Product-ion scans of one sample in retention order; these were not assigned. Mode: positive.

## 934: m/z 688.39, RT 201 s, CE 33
329.31 | 2; 492.51 | 2; 494.32 | 100; 508.52 | 2; 524.44 | 7; 525.50 | 31; 526.27 | 89; 655.38 | 7; 656.22 | 30; 670.59 | 1

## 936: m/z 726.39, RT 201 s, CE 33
543.50 | 6; 632.34 | 8; 633.55 | 1; 650.52 | 2; 676.34 | 34; 677.48 | 6; 694.47 | 16; 695.47 | 3; 708.40 | 100; 709.42 | 16

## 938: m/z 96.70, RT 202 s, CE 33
95.94 | 100; 96.86 | 93

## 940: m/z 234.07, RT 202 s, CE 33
171.16 | 1; 215.13 | 2; 217.11 | 100

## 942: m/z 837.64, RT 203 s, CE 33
391.36 | 36; 609.51 | 46; 658.62 | 16; 660.56 | 13; 675.70 | 13; 754.68 | 91; 755.70 | 41; 780.61 | 100; 781.62 | 43; 794.66 | 25

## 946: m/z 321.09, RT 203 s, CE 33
163.97 | 4; 182.12 | 100; 302.98 | 13

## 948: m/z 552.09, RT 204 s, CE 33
191.30 | 19; 248.99 | 3; 251.21 | 22; 269.13 | 24; 481.31 | 6; 498.15 | 3; 499.14 | 36; 516.47 | 24; 517.19 | 100; 534.26 | 94

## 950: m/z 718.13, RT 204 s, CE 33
411.33 | 2; 492.35 | 4; 524.37 | 61; 554.46 | 2; 555.59 | 3; 556.32 | 13; 557.51 | 1; 654.34 | 5; 661.87 | 6; 686.26 | 100

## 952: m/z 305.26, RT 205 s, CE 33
136.07 | 1; 152.10 | 10; 164.04 | 22; 170.01 | 8; 182.16 | 15; 199.11 | 3; 274.79 | 1; 287.04 | 100; 288.03 | 3

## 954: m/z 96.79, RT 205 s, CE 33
55.02 | 1; 96.84 | 100

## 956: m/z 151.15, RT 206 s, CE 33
122.06 | 4; 122.91 | 100; 123.95 | 54; 131.97 | 1; 133.05 | 2; 151.00 | 34

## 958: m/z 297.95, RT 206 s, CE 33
164.93 | 13; 261.21 | 5; 262.47 | 13; 263.13 | 100; 265.15 | 9; 266.03 | 8; 279.25 | 17; 280.12 | 10; 280.81 | 85; 283.81 | 6

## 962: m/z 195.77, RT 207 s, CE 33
132.97 | 1; 135.02 | 1; 163.11 | 22; 163.97 | 100; 167.21 | 2; 168.20 | 1; 177.09 | 7; 178.11 | 7; 179.03 | 3; 181.84 | 4

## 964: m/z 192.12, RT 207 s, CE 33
174.98 | 100

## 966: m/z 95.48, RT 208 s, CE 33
94.89 | 76; 95.90 | 100

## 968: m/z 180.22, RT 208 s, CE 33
90.83 | 20; 100.99 | 5; 132.00 | 10; 132.99 | 62; 133.95 | 59; 135.04 | 13; 148.11 | 7; 161.02 | 8; 162.06 | 15; 163.03 | 100

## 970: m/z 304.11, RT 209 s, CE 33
111.00 | 3; 170.10 | 2; 199.09 | 24; 257.01 | 1; 271.20 | 3; 272.07 | 1; 273.15 | 2; 285.33 | 9; 286.32 | 24; 287.09 | 100

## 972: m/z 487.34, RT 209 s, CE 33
203.09 | 5; 251.18 | 7; 252.25 | 1; 259.04 | 15; 307.32 | 7; 308.33 | 1; 325.29 | 100; 326.40 | 13; 468.22 | 2; 469.46 | 4

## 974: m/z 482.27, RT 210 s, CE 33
285.24 | 69; 319.39 | 10; 320.43 | 2; 326.37 | 3; 411.27 | 3; 429.40 | 100; 446.64 | 17; 447.28 | 56; 463.33 | 5; 464.78 | 8

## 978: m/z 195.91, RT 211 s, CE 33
148.97 | 1; 150.12 | 1; 163.08 | 17; 164.01 | 100; 167.21 | 1; 177.05 | 6; 177.95 | 4; 179.01 | 3; 181.61 | 5

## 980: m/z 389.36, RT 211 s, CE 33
312.28 | 7; 313.30 | 100; 314.22 | 34; 325.37 | 41; 326.38 | 24; 342.56 | 4; 343.31 | 14; 344.22 | 9; 371.34 | 76; 372.41 | 45

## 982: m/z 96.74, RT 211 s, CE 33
68.93 | 1; 97.00 | 100

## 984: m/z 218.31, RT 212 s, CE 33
69.86 | 6; 88.01 | 20; 101.90 | 18; 105.88 | 20; 155.02 | 5; 173.15 | 4; 174.24 | 6; 199.03 | 4; 200.08 | 100; 201.20 | 18

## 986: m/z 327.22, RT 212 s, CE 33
132.05 | 4; 191.01 | 100; 192.14 | 18; 203.91 | 2; 205.08 | 1; 206.01 | 1; 309.00 | 18; 310.10 | 2

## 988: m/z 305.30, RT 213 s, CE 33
151.98 | 4; 164.10 | 7; 170.11 | 3; 182.05 | 9; 186.93 | 1; 199.10 | 3; 287.08 | 100; 288.07 | 6

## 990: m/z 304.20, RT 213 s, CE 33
111.07 | 2; 199.14 | 19; 267.38 | 2; 268.03 | 7; 269.22 | 2; 271.04 | 1; 285.43 | 6; 286.28 | 22; 286.95 | 100

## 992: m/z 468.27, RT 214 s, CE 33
257.22 | 1; 289.07 | 1; 433.26 | 100; 437.39 | 9; 449.55 | 1; 450.39 | 2

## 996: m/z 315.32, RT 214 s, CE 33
192.02 | 36; 255.20 | 25; 256.23 | 11; 271.27 | 7; 273.14 | 35; 287.23 | 35; 297.24 | 15; 298.24 | 10; 300.28 | 100; 301.32 | 17

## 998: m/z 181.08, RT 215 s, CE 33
132.97 | 62; 134.07 | 100; 135.04 | 27; 135.97 | 2; 160.97 | 3; 162.04 | 3; 163.04 | 2

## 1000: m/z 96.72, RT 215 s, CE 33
69.03 | 1; 74.01 | 4; 94.94 | 4; 96.99 | 100

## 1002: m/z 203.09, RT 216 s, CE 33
143.12 | 3; 155.90 | 2; 159.00 | 100; 160.16 | 7; 167.98 | 3; 184.18 | 3; 185.27 | 14

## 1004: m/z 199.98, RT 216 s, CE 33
181.16 | 5; 182.06 | 100; 183.12 | 3

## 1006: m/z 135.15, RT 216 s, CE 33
88.98 | 3; 135.00 | 100

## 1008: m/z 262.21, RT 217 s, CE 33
102.04 | 1; 200.14 | 100; 201.18 | 12; 244.20 | 11; 245.35 | 2

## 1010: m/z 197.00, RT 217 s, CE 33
163.08 | 9; 163.96 | 14; 165.03 | 4; 167.95 | 2; 178.09 | 6; 179.05 | 11; 180.05 | 100

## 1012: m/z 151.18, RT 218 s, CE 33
122.14 | 18; 123.07 | 100; 123.99 | 13; 132.03 | 2; 133.03 | 3; 151.08 | 40

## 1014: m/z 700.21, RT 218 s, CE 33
373.25 | 2; 506.42 | 15; 536.31 | 2; 538.31 | 100; 668.21 | 1

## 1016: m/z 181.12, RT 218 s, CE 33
132.03 | 4; 133.01 | 64; 133.94 | 100; 134.99 | 24; 135.99 | 2; 161.03 | 3; 161.93 | 3; 162.89 | 4

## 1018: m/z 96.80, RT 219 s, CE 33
95.85 | 96; 96.98 | 100

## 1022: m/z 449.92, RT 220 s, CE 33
149.09 | 8; 150.19 | 8; 250.29 | 12; 251.16 | 59; 252.11 | 100; 269.90 | 7; 318.25 | 5; 430.47 | 10; 431.09 | 7; 431.76 | 75

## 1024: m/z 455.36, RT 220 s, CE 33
203.00 | 64; 204.12 | 4; 275.20 | 15; 293.28 | 12; 335.28 | 6; 395.51 | 7; 410.43 | 15; 411.43 | 18; 437.41 | 100; 438.32 | 22

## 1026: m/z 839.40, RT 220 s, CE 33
492.40 | 3; 494.40 | 3; 506.34 | 4; 524.31 | 4; 526.30 | 5; 627.33 | 10; 645.27 | 60; 659.26 | 17; 677.38 | 100; 807.37 | 15

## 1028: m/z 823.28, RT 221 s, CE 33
325.22 | 3; 357.21 | 5; 496.39 | 3; 508.49 | 2; 522.30 | 2; 629.37 | 18; 643.45 | 44; 661.23 | 100; 804.70 | 3; 805.37 | 10

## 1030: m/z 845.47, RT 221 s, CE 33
541.40 | 6; 542.43 | 2; 543.52 | 1; 636.45 | 2; 769.53 | 13; 770.66 | 3; 813.55 | 100; 814.59 | 27; 827.34 | 2

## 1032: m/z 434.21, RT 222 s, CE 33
161.13 | 4; 201.16 | 100; 203.29 | 13; 218.47 | 5; 219.25 | 38; 380.52 | 14; 381.20 | 68; 398.31 | 18; 399.07 | 58; 416.18 | 62

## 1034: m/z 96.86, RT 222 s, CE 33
95.86 | 100; 96.82 | 98

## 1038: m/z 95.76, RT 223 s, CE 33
94.91 | 70; 95.88 | 100

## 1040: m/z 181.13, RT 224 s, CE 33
132.31 | 9; 133.06 | 70; 133.97 | 100; 135.02 | 26; 136.09 | 3; 148.94 | 4; 161.02 | 2; 162.03 | 6; 163.06 | 18; 164.09 | 3

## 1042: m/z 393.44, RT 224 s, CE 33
148.91 | 80; 150.06 | 36; 185.11 | 74; 203.01 | 100; 213.29 | 38; 231.13 | 51; 261.20 | 67; 273.23 | 50; 279.97 | 40; 375.31 | 40

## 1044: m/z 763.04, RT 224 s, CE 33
393.41 | 100; 730.54 | 2; 731.56 | 1; 744.13 | 1; 745.09 | 1

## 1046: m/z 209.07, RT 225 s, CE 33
133.03 | 20; 134.04 | 2; 135.10 | 1; 149.17 | 2; 153.02 | 1; 163.13 | 1; 165.12 | 2; 172.98 | 2; 191.03 | 100

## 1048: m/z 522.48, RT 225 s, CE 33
191.99 | 17; 193.12 | 5; 227.18 | 5; 328.34 | 12; 329.28 | 100; 330.31 | 20; 331.35 | 6; 503.49 | 24; 504.49 | 44; 505.45 | 21

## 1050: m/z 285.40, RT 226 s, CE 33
147.02 | 78; 211.14 | 46; 223.07 | 20; 229.42 | 15; 249.04 | 8; 257.25 | 11; 258.22 | 13; 266.15 | 10; 267.25 | 100; 268.24 | 18

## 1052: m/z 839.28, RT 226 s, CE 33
554.39 | 18; 627.55 | 6; 659.32 | 49; 677.44 | 26; 788.28 | 5; 789.25 | 11; 802.51 | 7; 803.58 | 4; 820.76 | 26; 821.38 | 100

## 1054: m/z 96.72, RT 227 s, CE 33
69.02 | 1; 96.86 | 100

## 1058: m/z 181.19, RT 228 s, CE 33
131.94 | 6; 133.03 | 64; 133.97 | 100; 134.93 | 27; 136.08 | 3; 149.06 | 3; 160.97 | 2; 162.18 | 5; 163.03 | 12; 164.08 | 2

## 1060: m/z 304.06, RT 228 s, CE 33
110.98 | 2; 199.05 | 22; 200.10 | 1; 258.18 | 1; 267.48 | 1; 271.14 | 6; 272.05 | 2; 285.21 | 6; 286.21 | 10; 286.83 | 100

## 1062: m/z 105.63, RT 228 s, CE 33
58.97 | 1; 59.89 | 2; 72.94 | 9; 76.98 | 1; 86.90 | 6; 87.86 | 5; 88.93 | 5; 105.89 | 100

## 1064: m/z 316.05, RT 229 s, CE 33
245.18 | 5; 270.22 | 3; 271.32 | 8; 272.41 | 3; 281.01 | 2; 283.04 | 3; 287.14 | 2; 297.36 | 9; 298.32 | 13; 299.00 | 100

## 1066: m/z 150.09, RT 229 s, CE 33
121.99 | 5; 122.99 | 7; 129.89 | 3; 130.93 | 16; 132.01 | 20; 132.93 | 3; 148.10 | 1; 150.08 | 100

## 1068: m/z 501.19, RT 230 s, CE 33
189.23 | 2; 191.12 | 3; 193.12 | 3; 217.21 | 4; 235.11 | 100; 253.29 | 22; 456.62 | 2; 457.38 | 4; 482.69 | 2; 483.32 | 4

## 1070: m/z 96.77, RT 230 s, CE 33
69.04 | 1; 96.90 | 100

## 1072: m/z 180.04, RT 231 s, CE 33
131.93 | 8; 132.95 | 26; 134.03 | 12; 151.01 | 2; 161.04 | 4; 163.00 | 100

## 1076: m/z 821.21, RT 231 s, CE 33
285.31 | 3; 303.07 | 7; 583.61 | 5; 627.44 | 43; 641.42 | 48; 659.28 | 100; 698.38 | 2; 789.23 | 7; 802.98 | 4; 803.58 | 42

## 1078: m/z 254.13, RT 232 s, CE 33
149.04 | 4; 235.26 | 3; 236.99 | 100

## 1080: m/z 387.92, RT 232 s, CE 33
191.10 | 100; 312.39 | 9; 324.35 | 22; 340.46 | 15; 341.32 | 59; 342.40 | 28; 355.30 | 35; 369.27 | 61; 370.40 | 64; 371.44 | 15

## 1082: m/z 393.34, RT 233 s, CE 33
149.10 | 27; 150.03 | 21; 185.04 | 19; 201.14 | 24; 203.04 | 100; 231.12 | 22; 280.10 | 16; 333.35 | 18; 374.71 | 15; 375.42 | 29

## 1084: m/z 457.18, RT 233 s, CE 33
133.00 | 35; 137.05 | 7; 149.07 | 3; 173.21 | 5; 191.09 | 98; 209.07 | 100; 403.08 | 4; 421.26 | 21; 438.55 | 11; 439.20 | 83

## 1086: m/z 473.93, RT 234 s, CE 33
281.16 | 37; 297.38 | 100; 311.40 | 63; 427.17 | 58; 429.34 | 46; 430.41 | 48; 454.49 | 59; 455.37 | 94; 456.44 | 90; 457.29 | 51

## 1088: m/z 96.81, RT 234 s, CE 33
68.96 | 1; 97.00 | 100

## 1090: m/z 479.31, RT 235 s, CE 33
231.12 | 2; 271.05 | 2; 289.18 | 12; 375.34 | 1; 393.37 | 11; 394.53 | 2; 417.31 | 4; 435.43 | 100; 436.43 | 19

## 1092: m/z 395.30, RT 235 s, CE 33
153.03 | 38; 184.92 | 31; 215.09 | 12; 233.28 | 70; 234.23 | 10; 264.92 | 18; 275.25 | 100; 276.34 | 12; 376.62 | 9; 377.53 | 31

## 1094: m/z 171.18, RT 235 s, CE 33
71.76 | 12; 88.91 | 100; 89.89 | 2; 124.94 | 1; 139.09 | 1; 142.15 | 2; 143.15 | 1; 151.93 | 1; 152.95 | 7; 153.99 | 1

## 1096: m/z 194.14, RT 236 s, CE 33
138.12 | 1; 161.88 | 2; 165.09 | 9; 166.03 | 100; 167.09 | 11; 175.07 | 1; 176.10 | 1

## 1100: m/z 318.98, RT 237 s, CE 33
283.24 | 2; 300.34 | 18; 301.22 | 100; 302.17 | 89

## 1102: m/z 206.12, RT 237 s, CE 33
170.07 | 2; 171.10 | 3; 187.14 | 6; 188.95 | 100

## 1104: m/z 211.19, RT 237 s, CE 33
149.03 | 97; 150.08 | 8; 163.95 | 10; 165.05 | 12; 175.15 | 27; 177.99 | 27; 178.97 | 18; 192.19 | 16; 193.02 | 100; 193.98 | 25

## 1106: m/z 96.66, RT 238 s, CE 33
95.94 | 95; 96.99 | 100

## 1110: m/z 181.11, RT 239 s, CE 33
132.91 | 72; 134.07 | 100; 135.03 | 21; 135.99 | 1; 148.98 | 5; 160.96 | 2; 162.07 | 5; 163.06 | 30; 164.04 | 4; 181.17 | 1

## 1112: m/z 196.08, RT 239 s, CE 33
149.08 | 5; 149.97 | 100; 163.00 | 18; 163.88 | 35; 177.05 | 2; 178.03 | 1; 178.98 | 1; 181.65 | 1

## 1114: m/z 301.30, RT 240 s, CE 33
132.96 | 100; 133.94 | 90; 134.91 | 1; 270.03 | 6; 271.18 | 9; 283.29 | 1

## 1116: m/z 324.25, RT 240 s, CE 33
172.00 | 6; 173.10 | 1; 189.10 | 4; 190.05 | 50; 191.20 | 10; 292.71 | 2; 294.15 | 100; 295.28 | 24; 306.14 | 3; 307.18 | 1

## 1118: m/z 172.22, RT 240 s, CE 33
109.00 | 8; 111.08 | 1; 136.10 | 1; 136.92 | 4; 154.09 | 100; 155.08 | 11

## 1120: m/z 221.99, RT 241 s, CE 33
165.09 | 38; 178.01 | 21; 189.09 | 39; 189.95 | 22; 191.19 | 19; 193.09 | 28; 203.09 | 100; 204.17 | 88; 205.14 | 61; 207.19 | 32

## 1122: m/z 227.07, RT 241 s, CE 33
180.04 | 5; 195.02 | 100; 209.15 | 69

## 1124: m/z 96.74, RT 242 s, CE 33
68.90 | 1; 96.92 | 100

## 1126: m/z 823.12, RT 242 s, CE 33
536.40 | 21; 538.30 | 100; 627.44 | 45; 659.41 | 95; 660.41 | 35; 698.38 | 39; 699.43 | 20; 700.21 | 41; 789.36 | 26; 805.43 | 34

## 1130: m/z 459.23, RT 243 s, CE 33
133.05 | 3; 135.06 | 14; 175.10 | 27; 193.10 | 39; 211.15 | 100; 231.05 | 3; 397.15 | 1; 423.23 | 15; 440.40 | 2; 441.26 | 8

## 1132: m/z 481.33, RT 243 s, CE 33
233.23 | 2; 271.07 | 2; 377.35 | 2; 395.41 | 10; 396.54 | 2; 419.32 | 3; 437.49 | 100; 438.46 | 20

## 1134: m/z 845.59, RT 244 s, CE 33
542.33 | 2; 543.50 | 2; 650.45 | 4; 690.44 | 18; 691.44 | 8; 722.45 | 18; 723.39 | 6; 813.44 | 100; 814.45 | 35; 827.51 | 3

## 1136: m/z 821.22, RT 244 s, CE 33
303.34 | 5; 583.40 | 5; 627.39 | 62; 641.62 | 5; 658.61 | 12; 659.29 | 100; 698.39 | 3; 788.38 | 3; 789.33 | 13; 803.40 | 11

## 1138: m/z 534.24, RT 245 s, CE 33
205.18 | 15; 215.14 | 68; 233.06 | 100; 251.09 | 2; 309.10 | 2; 319.09 | 16; 337.25 | 12; 354.89 | 54; 515.23 | 2; 516.30 | 2

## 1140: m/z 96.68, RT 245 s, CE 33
95.84 | 100; 96.97 | 70

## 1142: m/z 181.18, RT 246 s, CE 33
124.96 | 3; 131.95 | 2; 133.08 | 19; 133.98 | 28; 135.04 | 8; 149.03 | 1; 162.92 | 100; 163.99 | 2

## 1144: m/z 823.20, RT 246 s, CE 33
303.28 | 5; 627.37 | 33; 628.32 | 14; 641.53 | 18; 642.56 | 8; 659.33 | 100; 660.34 | 33; 789.36 | 7; 803.38 | 29; 804.47 | 13

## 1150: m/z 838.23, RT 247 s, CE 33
643.49 | 26; 675.33 | 98; 676.41 | 31; 682.53 | 19; 714.39 | 100; 791.37 | 17; 804.55 | 23; 805.35 | 47; 806.28 | 19; 819.36 | 97

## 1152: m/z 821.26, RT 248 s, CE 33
285.23 | 2; 303.17 | 6; 476.39 | 1; 494.31 | 1; 583.50 | 5; 627.52 | 44; 641.41 | 23; 659.33 | 100; 789.50 | 6; 803.57 | 23

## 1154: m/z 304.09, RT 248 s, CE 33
111.05 | 2; 198.97 | 23; 241.23 | 2; 261.04 | 2; 267.19 | 2; 270.92 | 2; 284.58 | 1; 285.28 | 10; 286.37 | 28; 287.11 | 100

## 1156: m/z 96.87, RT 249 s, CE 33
54.99 | 1; 69.02 | 1; 96.82 | 100

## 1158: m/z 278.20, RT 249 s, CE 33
84.08 | 2; 90.92 | 15; 104.96 | 13; 116.95 | 16; 118.11 | 2; 154.98 | 10; 179.25 | 2; 191.07 | 11; 233.09 | 100; 234.21 | 19

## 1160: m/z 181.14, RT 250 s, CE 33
132.08 | 7; 133.01 | 66; 134.04 | 100; 134.98 | 27; 136.08 | 3; 149.13 | 3; 160.86 | 2; 161.92 | 4; 163.03 | 28; 163.96 | 2

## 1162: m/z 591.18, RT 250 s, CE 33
233.16 | 4; 278.22 | 100

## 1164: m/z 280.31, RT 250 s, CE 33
90.90 | 11; 104.87 | 8; 116.91 | 9; 118.12 | 8; 149.00 | 14; 192.13 | 8; 204.92 | 26; 233.19 | 13; 234.18 | 100; 235.20 | 9

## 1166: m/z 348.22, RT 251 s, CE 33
209.18 | 9; 227.13 | 3; 313.06 | 12; 331.09 | 100

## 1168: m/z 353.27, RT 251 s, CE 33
205.14 | 8; 249.15 | 67; 250.22 | 9; 267.18 | 12; 268.22 | 1; 309.20 | 100; 310.21 | 13; 335.25 | 3

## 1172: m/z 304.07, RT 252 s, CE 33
110.99 | 2; 199.17 | 22; 247.13 | 2; 257.04 | 2; 267.38 | 2; 275.24 | 2; 284.49 | 2; 285.36 | 10; 286.34 | 27; 287.01 | 100

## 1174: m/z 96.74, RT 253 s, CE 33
69.02 | 1; 96.83 | 100

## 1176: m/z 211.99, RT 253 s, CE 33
194.98 | 100

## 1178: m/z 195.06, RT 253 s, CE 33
132.91 | 9; 133.90 | 100; 135.01 | 26

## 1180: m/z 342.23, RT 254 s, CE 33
161.06 | 3; 221.20 | 3; 267.29 | 2; 281.41 | 3; 295.28 | 2; 297.22 | 3; 313.20 | 3; 323.25 | 4; 325.21 | 100; 326.15 | 3

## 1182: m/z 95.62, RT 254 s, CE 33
94.89 | 65; 95.80 | 100

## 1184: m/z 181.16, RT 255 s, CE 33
131.94 | 7; 132.98 | 76; 134.03 | 100; 135.01 | 24; 148.18 | 2; 149.01 | 6; 160.86 | 3; 161.86 | 5; 163.05 | 38; 163.98 | 4

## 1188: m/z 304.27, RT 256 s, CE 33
111.01 | 2; 199.03 | 17; 257.23 | 1; 267.18 | 1; 269.21 | 1; 285.24 | 7; 286.05 | 5; 286.76 | 100; 288.10 | 2

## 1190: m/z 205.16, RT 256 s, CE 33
116.06 | 4; 149.00 | 8; 159.18 | 1; 168.99 | 10; 169.92 | 28; 172.89 | 2; 173.93 | 2; 186.05 | 50; 187.08 | 100; 187.97 | 7

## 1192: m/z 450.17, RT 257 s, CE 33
433.47 | 100

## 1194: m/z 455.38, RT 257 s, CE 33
239.11 | 6; 275.49 | 7; 293.27 | 7; 327.26 | 100; 328.09 | 8; 367.41 | 14; 385.38 | 7; 411.32 | 27; 412.31 | 8; 437.35 | 18

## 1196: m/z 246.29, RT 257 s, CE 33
87.83 | 14; 102.12 | 12; 106.07 | 16; 184.17 | 2; 202.30 | 6; 228.26 | 100; 229.30 | 16

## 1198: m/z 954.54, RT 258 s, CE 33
611.35 | 5; 627.54 | 10; 639.44 | 11; 669.50 | 8; 760.45 | 12; 791.55 | 17; 792.43 | 100; 793.46 | 16; 831.52 | 18; 922.53 | 10

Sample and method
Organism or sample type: Nicotiana tabacum
Method: LC-MS positive ion mode, Thermo LTQ
Material: leaf
Strain: White Burley
Data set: M-CMV infected Nicotiana tabacum
